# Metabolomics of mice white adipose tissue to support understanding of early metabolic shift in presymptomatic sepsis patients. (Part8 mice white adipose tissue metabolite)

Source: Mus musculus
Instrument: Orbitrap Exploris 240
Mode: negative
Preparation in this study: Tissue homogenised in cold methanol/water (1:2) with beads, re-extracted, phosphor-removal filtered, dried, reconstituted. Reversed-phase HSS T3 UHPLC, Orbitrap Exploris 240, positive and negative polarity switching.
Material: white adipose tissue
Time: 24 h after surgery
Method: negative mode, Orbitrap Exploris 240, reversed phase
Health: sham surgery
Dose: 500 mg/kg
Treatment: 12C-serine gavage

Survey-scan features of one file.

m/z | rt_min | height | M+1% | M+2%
446.833 | 9.12 | 3.2e4 | - | -
654.805 | 9.13 | 3.1e4 | - | -
202.929 | 9.13 | 3.1e4 | - | -
102.957 | 9.13 | 3.1e4 | - | -
305.910 | 9.13 | 2.9e4 | - | -
343.893 | 9.13 | 2.8e4 | - | -
524.188 | 9.14 | 6.3e4 | - | -
545.198 | 9.14 | 4.8e4 | - | -
544.818 | 9.14 | 4.3e4 | - | -
398.887 | 9.14 | 3.9e4 | - | -
274.960 | 9.14 | 3.7e4 | - | -
530.792 | 9.14 | 3.4e4 | - | -
414.851 | 9.14 | 3.0e4 | - | -
522.192 | 9.15 | 1.0e5 | - | -
555.226 | 9.15 | 7.1e4 | - | -
538.801 | 9.15 | 3.8e4 | - | -
582.881 | 9.16 | 3.4e4 | - | -
263.866 | 9.16 | 3.0e4 | - | -
666.767 | 9.16 | 2.8e4 | - | -
223.901 | 9.17 | 9.7e4 | - | -
293.179 | 9.17 | 5.2e4 | - | -
288.937 | 9.17 | 3.7e4 | - | -
219.950 | 9.18 | 1.1e5 | - | -
121.904 | 9.18 | 5.9e4 | - | -
127.942 | 9.18 | 4.8e4 | - | -
216.870 | 9.18 | 4.5e4 | - | -
703.133 | 9.18 | 3.1e4 | - | -
173.876 | 9.18 | 2.8e4 | - | -
261.881 | 9.18 | 2.7e4 | - | -
319.890 | 9.18 | 2.7e4 | - | -
506.205 | 9.20 | 1.4e5 | - | -
557.202 | 9.20 | 1.1e5 | - | -
567.157 | 9.20 | 7.8e4 | - | -
635.145 | 9.20 | 6.4e4 | - | -
271.228 | 9.20 | 4.4e4 | - | -
171.879 | 9.20 | 3.9e4 | - | -
333.865 | 9.20 | 3.5e4 | - | -
330.827 | 9.20 | 3.4e4 | - | -
624.708 | 9.20 | 3.2e4 | - | -
182.902 | 9.20 | 2.9e4 | - | -
156.895 | 9.21 | 4.4e4 | - | -
260.917 | 9.21 | 4.3e4 | - | -
165.844 | 9.21 | 3.6e4 | - | -
174.951 | 9.21 | 3.1e4 | - | -
451.808 | 9.21 | 2.7e4 | - | -
236.920 | 9.21 | 2.7e4 | - | -
238.858 | 9.22 | 5.3e4 | - | -
793.691 | 9.22 | 4.3e4 | - | -
394.818 | 9.22 | 3.7e4 | - | -
357.922 | 9.22 | 3.3e4 | - | -
330.899 | 9.22 | 3.1e4 | - | -
474.193 | 9.22 | 2.9e4 | - | -
102.934 | 9.23 | 8.2e4 | - | -
416.150 | 9.23 | 5.5e4 | - | -
406.121 | 9.23 | 5.0e4 | - | -
507.876 | 9.23 | 3.9e4 | - | -
320.833 | 9.23 | 2.8e4 | - | -
256.867 | 9.24 | 4.2e4 | - | -
228.897 | 9.24 | 3.3e4 | - | -
477.778 | 9.25 | 3.0e4 | - | -
423.075 | 9.26 | 5.4e4 | - | -
500.104 | 9.26 | 3.5e4 | - | -
309.174 | 9.26 | 3.0e4 | - | -
418.130 | 9.27 | 1.2e5 | - | -
373.204 | 9.27 | 1.1e5 | - | -
699.962 | 9.27 | 1.1e5 | - | -
510.133 | 9.27 | 8.3e4 | - | -
431.107 | 9.27 | 7.9e4 | - | -
564.060 | 9.27 | 7.7e4 | - | -
520.161 | 9.27 | 7.2e4 | - | -
470.074 | 9.27 | 6.3e4 | - | -
436.046 | 9.27 | 5.8e4 | - | -
447.093 | 9.27 | 5.6e4 | - | -
434.048 | 9.27 | 5.6e4 | - | -
461.178 | 9.27 | 4.8e4 | - | -
130.984 | 9.27 | 3.6e4 | - | -
396.077 | 9.27 | 2.8e4 | - | -
480.103 | 9.28 | 1.0e5 | - | -
402.066 | 9.28 | 5.9e4 | - | -
511.827 | 9.28 | 5.6e4 | - | -
389.176 | 9.28 | 5.0e4 | - | -
701.960 | 9.28 | 4.9e4 | - | -
445.092 | 9.28 | 3.8e4 | - | -
203.074 | 9.28 | 3.6e4 | - | -
452.108 | 9.28 | 3.5e4 | - | -
372.207 | 9.28 | 3.2e4 | - | -
191.932 | 9.29 | 4.8e4 | - | -
474.781 | 9.29 | 4.5e4 | - | -
344.864 | 9.29 | 4.2e4 | - | -
860.676 | 9.29 | 3.8e4 | - | -
450.842 | 9.29 | 3.0e4 | - | -
468.817 | 9.30 | 3.1e4 | - | -
176.949 | 9.30 | 2.9e4 | - | -
250.145 | 9.32 | 8.2e4 | - | -
204.897 | 9.32 | 4.2e4 | - | -
475.780 | 9.32 | 2.7e4 | - | -
371.292 | 9.33 | 7.0e4 | - | -
403.849 | 9.33 | 3.8e4 | - | -
327.906 | 9.33 | 3.5e4 | - | -
179.903 | 9.33 | 3.2e4 | - | -
